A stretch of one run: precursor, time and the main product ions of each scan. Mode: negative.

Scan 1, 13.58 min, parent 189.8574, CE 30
61.9871(18)
143.8642(100)
161.8749(49)
189.8575(17)

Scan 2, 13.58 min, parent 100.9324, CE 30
59.0125(19)
73.0281(44)
100.9323(100)

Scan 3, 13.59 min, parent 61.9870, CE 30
61.9870(100)

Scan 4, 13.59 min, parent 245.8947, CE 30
61.9870(100)
199.9013(42)
245.8948(43)

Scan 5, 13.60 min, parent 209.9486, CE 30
61.9870(100)
209.9487(81)

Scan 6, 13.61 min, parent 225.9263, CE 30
61.9870(100)
225.9263(63)

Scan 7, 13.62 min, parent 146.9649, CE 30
61.9870(100)

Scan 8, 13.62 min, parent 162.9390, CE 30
61.9870(100)
116.9197(4)

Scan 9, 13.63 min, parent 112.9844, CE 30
57.1701(85)
68.9945(100)
79.6668(78)
99.0820(90)

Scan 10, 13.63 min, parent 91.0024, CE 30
61.8707(97)
83.0925(100)

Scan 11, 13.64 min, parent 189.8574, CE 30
61.9870(21)
143.8642(100)
161.8749(49)
189.8576(17)

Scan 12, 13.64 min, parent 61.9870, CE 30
61.9870(100)

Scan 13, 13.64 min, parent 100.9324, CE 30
59.0127(15)
73.0284(62)
100.9320(100)

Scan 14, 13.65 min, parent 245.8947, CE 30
61.9870(100)
199.9014(36)
245.8946(35)

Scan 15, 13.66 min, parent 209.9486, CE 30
61.9870(100)
209.9487(77)

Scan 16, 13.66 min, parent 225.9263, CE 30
61.9870(100)
225.9264(69)

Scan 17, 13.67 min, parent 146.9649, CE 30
61.9870(100)

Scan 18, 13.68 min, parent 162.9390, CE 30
61.9870(100)
116.9200(4)

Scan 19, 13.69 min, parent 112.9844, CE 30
68.9944(100)
76.2983(63)
81.5729(66)
82.6823(62)

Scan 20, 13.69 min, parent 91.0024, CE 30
72.3832(100)
77.0566(82)

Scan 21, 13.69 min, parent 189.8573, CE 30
61.9870(13)
143.8642(100)
161.8748(44)
189.8576(17)

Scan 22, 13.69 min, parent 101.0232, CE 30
59.0126(46)
73.0283(100)
83.8993(22)
101.0234(32)

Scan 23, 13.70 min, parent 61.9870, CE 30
61.9870(100)

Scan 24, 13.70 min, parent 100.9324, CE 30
59.0126(39)
69.0024(7)
69.0325(9)
73.0284(48)
100.9324(100)

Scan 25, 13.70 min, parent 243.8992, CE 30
61.9870(100)
197.9059(43)
243.8994(40)

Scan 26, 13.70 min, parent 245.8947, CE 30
61.9870(100)
199.9013(41)
245.8947(37)

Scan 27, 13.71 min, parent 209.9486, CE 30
61.9870(100)
209.9486(67)

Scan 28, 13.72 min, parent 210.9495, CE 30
61.9870(100)
121.5128(2)
182.8836(3)
210.9493(77)

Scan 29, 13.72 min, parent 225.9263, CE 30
61.9870(100)
225.9264(65)

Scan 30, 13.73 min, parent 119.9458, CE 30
55.6471(5)
56.2668(5)
61.9871(100)

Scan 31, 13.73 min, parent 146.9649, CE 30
61.9870(100)

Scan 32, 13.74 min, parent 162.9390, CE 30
61.9870(100)
116.9196(4)

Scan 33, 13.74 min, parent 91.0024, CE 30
86.5496(100)

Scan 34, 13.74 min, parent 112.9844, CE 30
68.9946(100)
82.8112(68)
109.4649(76)

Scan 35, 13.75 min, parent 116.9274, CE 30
73.0280(3)
86.0240(3)
87.1213(3)
99.9243(22)
116.9274(100)

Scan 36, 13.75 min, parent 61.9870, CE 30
61.9870(100)

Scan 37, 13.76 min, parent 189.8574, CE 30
61.9870(20)
143.8643(100)
161.8749(49)
189.8576(14)

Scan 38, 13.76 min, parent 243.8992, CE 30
61.9870(100)
151.9134(2)
197.9060(42)
243.8995(45)

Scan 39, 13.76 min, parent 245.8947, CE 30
61.9870(100)
199.9014(34)
245.8951(39)

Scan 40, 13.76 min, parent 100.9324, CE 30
59.0126(17)
64.9219(12)
73.0283(54)
100.9322(100)

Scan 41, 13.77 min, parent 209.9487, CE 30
61.9870(100)
209.9487(77)

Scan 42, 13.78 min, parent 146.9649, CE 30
61.9870(100)

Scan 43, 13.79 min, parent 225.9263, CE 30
61.9870(100)
225.9264(69)

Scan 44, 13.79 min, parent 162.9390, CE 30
61.9870(100)
116.9196(4)

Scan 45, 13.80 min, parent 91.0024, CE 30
56.0861(86)
61.2447(100)
62.2102(98)
68.8587(94)
73.7307(87)

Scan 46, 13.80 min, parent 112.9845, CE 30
68.9947(100)
71.0051(74)
72.9766(73)
110.1342(68)

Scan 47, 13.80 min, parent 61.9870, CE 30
61.9870(100)

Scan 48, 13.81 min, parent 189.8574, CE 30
61.9869(17)
143.8642(100)
161.8747(53)
189.8569(14)

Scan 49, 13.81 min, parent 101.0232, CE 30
59.0126(47)
68.9068(25)
71.8997(24)
73.0283(100)
101.0234(29)

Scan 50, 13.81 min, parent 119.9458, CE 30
57.2187(6)
61.9870(100)
66.1750(6)
97.5949(7)
99.4966(5)
100.6729(5)

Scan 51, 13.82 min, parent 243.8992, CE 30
61.9870(100)
197.9059(40)
243.8993(38)

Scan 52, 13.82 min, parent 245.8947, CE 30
61.9870(100)
199.9012(42)
245.8951(42)

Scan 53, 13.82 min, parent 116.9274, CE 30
59.0601(2)
73.0283(5)
99.9250(18)
116.9274(100)

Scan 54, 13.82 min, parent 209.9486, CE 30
61.9870(100)
209.9487(71)

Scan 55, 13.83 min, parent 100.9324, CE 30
59.0126(13)
73.0280(17)
85.9900(9)
100.9324(100)

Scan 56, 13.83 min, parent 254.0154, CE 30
61.9870(100)
67.1157(3)
85.0655(3)
103.2911(3)
217.8501(14)

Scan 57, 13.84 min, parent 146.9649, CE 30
61.9870(100)

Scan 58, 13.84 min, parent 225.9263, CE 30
61.9870(100)
225.9263(62)

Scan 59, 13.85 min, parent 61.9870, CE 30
61.9870(100)

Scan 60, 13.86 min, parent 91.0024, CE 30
52.2914(98)
55.3741(88)
59.5559(90)
59.9818(85)
69.7935(87)
77.9699(100)
89.3641(95)

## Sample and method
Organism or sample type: Arabidopsis thaliana
Mass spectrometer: Thermo Q Exactive HF hybrid Orbitrap
Material: plant tissue
Method: HILIC amide, negative mode
Study: Arabidopsis Nit1 knockout metabolomics
